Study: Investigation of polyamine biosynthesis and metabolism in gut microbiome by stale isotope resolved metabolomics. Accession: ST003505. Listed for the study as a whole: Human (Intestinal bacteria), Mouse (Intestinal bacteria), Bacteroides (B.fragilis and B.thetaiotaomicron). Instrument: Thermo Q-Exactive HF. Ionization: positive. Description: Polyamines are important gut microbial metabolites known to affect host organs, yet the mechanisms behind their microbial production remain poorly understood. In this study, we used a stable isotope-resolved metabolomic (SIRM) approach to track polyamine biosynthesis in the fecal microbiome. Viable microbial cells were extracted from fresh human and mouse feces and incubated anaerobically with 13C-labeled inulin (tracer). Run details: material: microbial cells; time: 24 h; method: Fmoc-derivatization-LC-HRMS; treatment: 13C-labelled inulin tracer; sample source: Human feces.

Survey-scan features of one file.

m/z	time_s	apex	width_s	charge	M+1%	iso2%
79.0548	340	1.9e6	7	-	-	-
340.1650	340	1.1e6	5	-	-	-
152.0163	340	4.9e5	7	1	11	-
130.1544	341	7.2e5	5	-	-	-
139.1115	341	1.6e6	5	-	-	-
97.0651	341	5.0e5	3	-	-	-
109.1014	342	6.5e5	42	-	-	-
149.0447	342	5.7e5	2	-	-	-
91.0394	343	1.8e6	2	1	5	-
83.0860	343	6.3e5	6	-	-	-
102.1280	344	1.4e6	36	-	-	-
88.1125	344	8.7e5	22	-	-	-
130.1541	344	8.2e5	4	1	6	-
130.1227	344	4.8e5	13	-	-	-
91.0394	344	1.7e6	1	-	-	-
88.0761	344	5.2e5	47	-	-	-
101.0964	344	1.6e6	5	-	-	-
360.1813	345	9.3e5	5	1	15	-
95.0859	346	6.4e5	49	-	-	-
91.0394	346	1.7e6	8	-	-	-
85.0653	346	1.0e6	35	-	-	-
280.1362	346	6.6e5	6	-	-	-
81.0704	346	2.4e6	3	-	-	-
101.0964	346	1.6e6	6	-	-	-
149.0447	346	6.2e5	4	-	-	-
150.0265	347	1.0e6	3	1	9	-
372.2011	347	7.3e5	5	-	-	-
184.1150	347	1.0e6	6	1	9	6
135.0803	347	6.4e5	13	1	10	-
102.1280	348	1.3e6	2	-	-	-
118.0652	348	1.0e6	42	1	9	-
466.2331	348	5.6e5	7	1	36	-
102.1280	349	1.2e6	4	-	-	-
310.1069	349	5.3e5	5	-	-	-
143.1065	349	5.0e5	88	-	-	-
195.0802	350	1.8e6	5	1	13	-
130.1539	350	8.3e5	10	-	-	-
139.1116	351	1.7e6	7	-	-	-
165.0697	351	1.3e6	5	1	15	-
149.0447	351	6.2e5	3	-	-	-
193.0646	351	5.1e5	5	1	14	-
81.0704	351	2.3e6	3	-	-	-
124.1121	351	7.4e5	6	1	10	-
353.1965	351	1.8e6	5	1	21	-
83.0860	352	5.9e5	3	-	-	-
192.1017	352	5.3e5	7	-	-	-
104.0497	352	3.0e6	6	-	-	-
87.0445	352	5.8e5	7	-	-	-
108.0527	352	9.4e5	9	-	-	-
130.1545	352	8.9e5	8	-	-	-
81.0704	353	2.2e6	4	-	-	-
87.0809	353	7.9e5	14	-	-	-
468.2488	353	7.1e5	5	1	31	-
120.0237	354	6.2e5	51	-	-	-
391.1622	354	6.5e5	5	1	23	-
102.1280	355	1.3e6	4	-	-	-
139.1115	355	1.5e6	1	-	-	-
246.2423	355	2.0e6	6	1	18	-
179.0852	355	1.5e6	15	1	17	2
130.1541	356	9.5e5	5	-	-	-
149.0447	356	5.9e5	7	-	-	-
285.0324	356	5.3e5	5	1	18	-
91.0394	356	1.7e6	2	-	-	-
87.0445	356	6.3e5	22	-	-	-
137.1323	357	9.2e5	112	-	-	-
83.0860	357	6.4e5	11	-	-	-
151.1116	357	5.6e5	49	-	-	-
202.2163	358	2.2e6	5	1	15	-
208.1329	358	6.0e5	5	-	-	-
91.0394	360	1.7e6	4	-	-	-
238.0858	360	2.1e6	5	1	17	-
290.2685	360	1.3e6	5	1	22	-
136.0214	361	1.8e6	20	-	-	-
80.0500	361	1.3e6	4	-	-	-
211.0750	362	6.3e5	7	-	-	-
130.1542	362	8.5e5	10	-	-	-
79.0548	362	1.8e6	2	-	-	-
230.1747	362	6.0e5	5	1	13	-
212.1641	363	1.8e6	5	1	12	-
139.1115	363	1.5e6	2	-	-	-
149.0447	363	5.9e5	2	-	-	-
108.0527	363	9.8e5	10	-	-	-
81.0704	363	2.2e6	9	-	-	-
262.2373	363	5.3e5	5	1	17	-
91.0394	364	1.6e6	3	-	-	-
139.1115	364	1.5e6	2	-	-	-
482.2643	364	6.2e5	9	1	31	-
149.0447	364	6.1e5	4	-	-	-
130.1540	365	9.4e5	8	-	-	-
197.1646	365	5.2e5	5	1	14	-
104.0497	367	2.7e6	1	-	-	-
79.0548	367	1.9e6	4	-	-	-
139.1115	367	1.6e6	10	-	-	-
136.0214	367	1.8e6	6	-	-	-
102.1280	367	1.5e6	15	-	-	-
88.1125	367	1.0e6	22	-	-	-
104.0497	368	3.0e6	2	-	-	-
91.0394	368	1.6e6	1	-	-	-
123.1169	368	6.3e5	238	-	-	-
344.0945	368	6.1e5	5	-	-	-
149.0447	368	5.7e5	4	-	-	-
118.0863	369	7.3e5	48	-	-	-
136.0214	369	1.9e6	2	-	-	-
130.1544	369	9.2e5	8	-	-	-
95.0859	369	6.3e5	11	1	12	-
79.0548	370	1.8e6	5	-	-	-
91.0394	370	1.7e6	2	-	-	-
83.0860	370	6.4e5	10	-	-	-
81.0704	370	2.2e6	1	-	-	-
85.0653	370	9.0e5	13	-	-	-
135.1166	371	1.2e6	47	-	-	-
216.1955	371	1.2e6	5	1	14	-
101.0964	371	1.5e6	3	-	-	-
257.2218	371	7.2e5	5	1	18	-
91.0395	372	1.5e6	2	-	-	-
211.0750	372	1.6e6	6	1	19	-
79.0548	372	1.7e6	2	-	-	-
91.0394	373	1.6e6	2	-	-	-
133.1010	373	6.2e5	61	-	-	-
81.0704	373	2.3e6	5	-	-	-
130.1542	373	1.0e6	6	-	-	-
102.0916	373	7.3e5	24	-	-	-
149.0447	373	6.5e5	3	-	-	-
151.1116	374	6.1e5	36	-	-	-
102.1280	374	1.4e6	2	-	-	-
136.0214	374	2.2e6	14	-	-	-
495.0706	375	2.4e6	7	-	-	-
102.1280	375	1.3e6	2	-	-	-
108.0527	375	9.5e5	7	-	-	-
102.0916	375	7.3e5	11	-	-	-
129.1274	376	7.5e5	11	-	-	-
496.0737	376	6.1e5	5	-	-	-
139.1115	376	1.6e6	2	-	-	-
115.1118	376	1.1e6	8	-	-	-
119.0856	376	1.1e6	3	-	-	-
419.1086	377	4.7e5	5	1	26	-
131.1560	377	5.1e5	12	-	-	-
242.2837	378	9.3e5	7	1	20	-
119.0856	379	1.2e6	6	1	12	11
121.1012	379	7.5e5	110	-	-	-
79.0549	379	1.7e6	3	-	-	-
91.0394	379	1.7e6	7	-	-	-
101.0964	379	1.5e6	3	-	-	-
139.1115	379	1.6e6	5	-	-	-
149.0447	379	6.2e5	5	-	-	-
147.0802	379	5.6e5	7	-	-	-
460.1918	380	6.9e5	6	1	25	-
81.0704	380	2.4e6	5	-	-	-
83.0860	380	5.5e5	2	-	-	-
116.0527	380	1.8e6	37	1	4	-
130.1542	381	1.1e6	9	-	-	-
416.3514	381	4.8e5	5	-	-	-
118.0863	382	6.4e5	4	-	-	-
149.0447	382	6.3e5	4	-	-	-
83.0860	382	6.2e5	12	-	-	-
81.0704	384	2.2e6	2	-	-	-
139.1115	384	1.7e6	5	-	-	-
130.1542	384	1.2e6	10	-	-	-
79.0548	384	1.7e6	5	-	-	-
91.0394	384	1.6e6	5	-	-	-
87.0809	385	8.2e5	34	-	-	-
81.0704	385	2.2e6	3	-	-	-
136.0213	385	1.6e6	1	-	-	-
149.0447	386	5.7e5	2	-	-	-
136.0214	386	1.7e6	2	-	-	-
81.0704	387	2.4e6	2	-	-	-
101.0964	387	1.3e6	1	-	-	-
441.1405	387	5.3e5	9	-	-	-
438.1305	388	2.9e6	10	1	25	20
115.1118	388	1.1e6	32	-	-	-
316.7739	388	9.0e5	9	-	-	-
260.2097	388	7.7e5	9	-	-	-
101.0964	388	1.5e6	2	-	-	-
211.1839	388	1.1e6	8	-	-	-
129.1274	388	7.5e5	23	1	16	-
87.0445	388	6.2e5	13	-	-	-
149.0447	388	5.7e5	4	-	-	-
137.0595	388	6.6e5	116	-	-	-
316.2722	389	2.2e6	10	1	11	-
136.0213	389	2.0e6	4	-	-	-
101.0964	389	1.4e6	2	-	-	-
95.0859	390	6.3e5	22	-	-	-
167.9933	391	8.1e5	7	-	-	-
183.0803	391	6.0e5	406	1	18	-
432.1104	391	5.9e5	5	-	-	-
102.1280	391	1.5e6	21	-	-	-
130.1541	392	1.2e6	8	-	-	-
101.0964	392	1.5e6	3	-	-	-
87.0809	392	8.1e5	36	-	-	-
81.0704	393	2.3e6	9	-	-	-
136.0214	393	1.7e6	5	-	-	-
119.0855	393	7.4e5	4	-	-	-
91.0394	393	1.7e6	7	-	-	-
139.1115	393	1.6e6	3	-	-	-
166.1224	393	6.4e5	6	1	12	-
149.0447	393	5.8e5	4	-	-	-
114.0915	394	2.9e6	139	-	-	-
91.0394	395	1.8e6	3	-	-	-
131.1562	396	5.3e5	2	1	14	-
81.0704	396	2.1e6	1	-	-	-
79.0548	396	1.9e6	11	-	-	-
91.0395	396	1.5e6	3	-	-	-
101.0964	396	1.5e6	7	-	-	-
465.2127	397	9.0e5	6	-	-	-
443.2281	397	6.2e5	4	1	26	-
289.2481	397	5.1e5	5	1	21	-
180.1744	397	6.7e5	5	1	13	-
420.1522	397	1.1e6	5	-	-	-
381.1438	398	6.7e5	5	1	26	-
130.0499	398	6.3e5	2	-	-	-
198.1850	398	5.9e5	5	1	17	7
139.1115	398	1.6e6	5	-	-	-
414.2013	398	4.8e5	5	1	26	-
176.1027	398	4.7e5	5	-	-	-
195.0802	398	1.0e6	8	1	14	-
159.0762	398	6.4e5	5	-	-	-
202.0815	398	6.2e5	4	-	-	-
125.0960	399	6.0e5	29	-	-	-
102.1280	399	1.4e6	8	-	-	-
130.0499	400	1.1e6	5	-	-	-
459.1578	400	4.9e5	8	-	-	-
81.0704	400	2.3e6	7	-	-	-
147.0762	400	2.0e6	5	1	8	-
133.0605	400	6.5e5	6	-	-	-
88.0761	400	5.8e5	47	-	-	-
240.2074	400	5.3e5	5	-	-	-
355.1282	401	1.4e6	6	1	20	9
224.1277	401	7.9e5	199	-	-	-
238.2007	401	7.9e5	5	-	-	-
231.1774	401	5.7e5	6	-	-	-
256.2113	401	5.5e5	6	-	-	-
785.2834	401	5.1e5	4	1	64	-
114.0915	401	2.9e6	5	-	-	-
178.0772	401	6.0e5	8	-	-	-
236.1939	401	4.9e5	5	-	-	-
89.0601	401	3.0e6	3	-	-	-
207.1410	401	2.0e6	6	1	12	6
136.0214	401	1.8e6	7	1	10	-
385.1210	401	9.2e5	5	1	21	-
438.2015	401	7.7e5	8	1	29	-
237.1974	401	5.0e5	5	-	-	-
216.1591	402	1.0e6	7	1	14	-
149.0447	402	6.3e5	16	-	-	-
411.1057	402	1.1e6	7	1	12	-
391.1187	402	8.4e5	6	-	-	-
118.0863	402	8.1e5	39	-	-	-
426.0765	403	1.2e6	7	1	23	-
798.2191	403	5.0e5	5	-	-	-
192.0322	403	2.2e6	6	-	-	-
136.0214	403	1.7e6	2	1	11	-
775.2339	403	1.0e6	4	1	49	22
81.0704	403	2.2e6	4	-	-	-
149.0263	403	1.5e6	6	1	8	-
324.1224	403	1.1e6	6	1	26	-
85.0653	403	9.7e5	18	-	-	-
165.0697	404	2.0e6	6	-	-	-
434.1818	404	1.4e6	7	-	-	-
797.2157	404	1.1e6	5	-	-	-
102.0916	404	7.2e5	33	-	-	-
79.0549	405	1.5e6	2	-	-	-
102.1280	405	1.4e6	3	-	-	-
130.1548	405	1.2e6	2	1	7	-
211.0750	405	5.6e5	8	1	17	-
89.0601	406	2.9e6	2	-	-	-
211.1801	406	1.1e6	6	-	-	-
89.0602	406	3.0e6	4	-	-	-
91.0394	406	1.7e6	7	-	-	-
81.0704	406	2.2e6	8	-	-	-
605.1981	406	5.0e5	5	1	50	20
214.1798	407	6.7e5	12	-	-	-
466.1968	407	9.8e5	8	1	30	-
136.0214	408	1.8e6	8	-	-	-
232.1903	408	1.4e6	5	1	14	-
130.1541	408	1.2e6	8	-	-	-
184.1694	408	5.9e5	5	-	-	-
104.0497	408	2.6e6	3	-	-	-
88.1125	408	1.2e6	39	-	-	-
89.0601	408	3.0e6	2	-	-	-
87.0445	408	6.0e5	6	-	-	-
165.0697	409	2.3e6	5	1	16	-
130.1544	409	1.1e6	4	-	-	-
193.0646	409	1.1e6	11	1	16	28
234.0909	409	1.0e6	5	1	18	-
292.0963	409	7.0e5	6	-	-	-
98.5124	410	6.1e5	10	-	-	-
680.2447	410	5.5e5	7	1	49	82
139.1115	410	1.8e6	13	-	-	-
114.0915	410	2.9e6	10	-	-	-
104.0497	411	2.7e6	2	-	-	-
135.1166	411	1.1e6	30	-	-	-
129.1274	411	7.1e5	3	-	-	-
659.2661	411	1.9e6	6	-	-	-
91.0394	411	1.7e6	15	-	-	-
130.1541	411	1.1e6	4	-	-	-
678.2379	411	5.2e5	8	-	-	-
385.1209	412	9.0e5	6	1	29	-
104.0497	412	1.7e6	2	-	-	-
334.2945	412	1.0e6	5	-	-	-
85.0653	412	1.0e6	2	-	-	-
149.0447	412	6.1e5	4	-	-	-
362.3257	412	2.1e6	5	1	22	-
139.1115	412	1.8e6	2	-	-	-
452.2174	412	7.9e5	10	1	30	-
81.0704	413	2.1e6	1	-	-	-
454.2604	413	1.2e6	6	1	41	-
186.2214	413	9.8e5	5	1	17	-
452.2535	413	8.0e5	5	1	42	-
456.2672	413	7.3e5	5	1	32	-
290.2684	413	2.8e6	5	1	19	-
408.1910	413	7.2e5	5	-	-	-
130.1541	413	1.1e6	7	-	-	-
132.1655	414	5.5e5	108	-	-	-
516.2070	414	6.5e5	5	1	33	-
246.1518	414	5.5e5	12	-	-	-
136.0214	415	1.8e6	7	-	-	-
123.0805	415	5.7e5	20	-	-	-
104.0497	415	2.7e6	1	-	-	-
399.1279	415	5.9e5	5	-	-	-
421.1098	415	5.1e5	6	1	26	-
265.0702	415	6.5e5	7	1	24	-
444.1858	416	9.0e5	6	-	-	-
102.1280	416	1.5e6	11	-	-	-
243.2063	416	1.3e6	6	-	-	-
149.0447	417	4.9e5	2	-	-	-
89.0602	417	2.9e6	3	-	-	-
104.0497	417	2.4e6	2	-	-	-
80.0500	418	1.4e6	56	-	-	-
88.1125	418	1.2e6	10	-	-	-
399.1819	418	7.0e5	5	-	-	-
111.0806	418	4.8e5	16	-	-	-
114.0915	419	2.8e6	2	-	-	-
113.0962	419	6.1e5	141	-	-	-
116.0527	419	1.8e6	32	-	-	-
254.1956	419	5.0e5	5	-	-	-
383.1594	419	5.6e5	6	1	23	-
136.0214	420	1.8e6	3	-	-	-
88.1125	420	1.1e6	2	-	-	-
247.1723	420	5.8e5	6	1	29	-
401.2722	420	6.5e5	8	1	25	-
104.0497	421	2.5e6	4	-	-	-
102.1280	421	1.4e6	3	-	-	-
238.0858	421	7.8e5	6	1	18	-
102.0916	421	7.1e5	5	-	-	-
195.0802	421	1.0e6	7	1	17	-
149.9773	421	6.8e5	130	-	-	-
130.1541	422	1.3e6	16	-	-	-
111.0806	422	1.2e6	8	-	-	-
127.0754	422	1.1e6	7	-	-	-
328.1537	422	7.8e5	7	1	28	-
136.0214	422	1.7e6	2	-	-	-
85.0653	422	1.0e6	37	-	-	-
150.0395	422	9.9e5	2	1	5	-
731.3964	422	9.7e5	5	1	43	11
337.2003	422	4.9e5	8	1	25	-
153.0908	423	2.4e6	7	1	11	-
377.1928	423	2.4e6	7	1	24	-
133.1010	423	1.5e6	7	-	-	-
149.0959	423	1.4e6	7	-	-	-
372.2375	423	9.4e5	7	1	28	-
393.1667	423	5.4e5	6	1	25	-
87.0446	423	2.2e6	3	-	-	-
328.1174	423	1.9e6	6	-	-	-
332.3151	423	5.1e5	5	-	-	-
106.0501	423	2.5e6	3	1	7	-
125.0961	423	6.6e5	12	-	-	-
129.0910	423	6.1e5	9	-	-	-
284.1280	423	5.9e5	5	1	20	-
102.1280	424	1.5e6	4	-	-	-
400.2688	424	2.8e6	9	-	-	-
147.0803	424	7.6e5	7	-	-	-
350.0992	424	5.3e5	6	1	25	-
114.0915	424	2.9e6	6	-	-	-
81.0704	424	2.5e6	13	-	-	-
83.0860	424	7.2e5	66	-	-	-
87.0445	425	2.8e6	2	-	-	-
106.0501	425	2.3e6	2	-	-	-
150.0395	425	1.2e6	4	-	-	-
104.0497	425	2.5e6	4	-	-	-
102.0916	426	7.3e5	4	-	-	-
437.1339	426	5.0e5	6	-	-	-
422.2067	426	8.4e5	6	-	-	-
81.0704	426	2.2e6	9	1	9	-
175.1076	427	5.0e5	9	-	-	-
400.1860	427	1.5e6	7	1	25	-
389.1886	427	9.3e5	5	1	26	-
149.0595	427	7.3e5	8	-	-	-
148.0425	427	7.3e5	4	-	-	-
130.0499	428	1.4e6	1	-	-	-
377.1101	428	1.5e6	7	1	29	-
130.1653	429	1.1e6	4	-	-	-
134.0446	429	1.6e6	2	-	-	-
104.0497	430	2.9e6	5	1	9	-
129.1274	430	7.7e5	26	-	-	-
150.0670	430	6.9e5	2	-	-	-
114.0915	430	2.8e6	5	-	-	-
134.0446	430	1.9e6	1	1	8	-
356.1123	430	1.4e6	6	1	24	13
178.0345	430	7.6e5	7	-	-	-
132.1655	430	6.9e5	44	-	-	-
288.3026	430	5.9e5	5	-	-	-
